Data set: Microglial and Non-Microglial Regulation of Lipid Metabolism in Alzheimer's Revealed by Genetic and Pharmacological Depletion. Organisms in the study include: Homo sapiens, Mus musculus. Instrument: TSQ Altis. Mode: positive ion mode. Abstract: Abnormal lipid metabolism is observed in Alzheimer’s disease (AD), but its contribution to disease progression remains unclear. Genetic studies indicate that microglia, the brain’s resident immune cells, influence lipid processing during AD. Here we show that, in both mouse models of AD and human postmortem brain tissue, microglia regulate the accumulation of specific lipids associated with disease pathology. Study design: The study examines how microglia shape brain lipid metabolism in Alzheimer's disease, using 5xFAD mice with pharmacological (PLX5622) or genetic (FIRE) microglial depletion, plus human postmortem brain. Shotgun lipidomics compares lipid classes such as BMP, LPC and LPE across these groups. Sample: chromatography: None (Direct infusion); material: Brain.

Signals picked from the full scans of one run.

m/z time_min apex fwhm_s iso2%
924.2 0.87 3.0e5 7 -
960.2 0.87 2.4e5 6 -
938.9 0.87 2.3e5 3 -
950.2 0.87 1.8e5 7 -
843.9 0.88 3.0e5 9 -
889.6 0.88 2.9e5 4 -
890.4 0.88 2.8e5 4 -
904.1 0.88 2.2e5 6 -
989.3 0.88 2.0e5 6 -
611.6 0.89 3.2e5 8 -
852.2 0.90 3.3e5 2 -
809.0 0.90 2.6e5 6 -
884.1 0.90 2.8e5 5 -
899.7 0.90 2.2e5 6 -
959.1 0.90 1.9e5 4 -
940.0 0.90 1.6e5 2 -
844.4 0.91 3.4e5 4 -
610.5 0.91 2.9e5 4 -
904.6 0.91 2.7e5 6 -
906.9 0.91 2.7e5 6 -
953.1 0.91 2.6e5 11 -
710.9 0.91 2.6e5 3 -
896.1 0.91 2.1e5 8 -
891.3 0.91 2.0e5 4 -
979.6 0.91 1.6e5 6 -
931.0 0.92 2.0e5 3 -
963.4 0.92 1.5e5 6 -
984.0 0.92 1.3e5 7 -
839.2 0.93 3.0e5 6 -
609.7 0.93 2.4e5 3 -
949.2 0.93 1.8e5 8 -
876.7 0.93 1.7e5 5 -
781.0 0.94 1.6e5 3 -
964.3 0.94 1.5e5 3 -
624.5 0.95 2.8e5 4 -
975.9 0.95 1.7e5 3 -
893.0 0.95 1.6e5 4 -
744.0 0.95 2.3e5 7 -
931.9 0.96 2.1e5 3 -
524.7 0.98 2.7e5 5 -
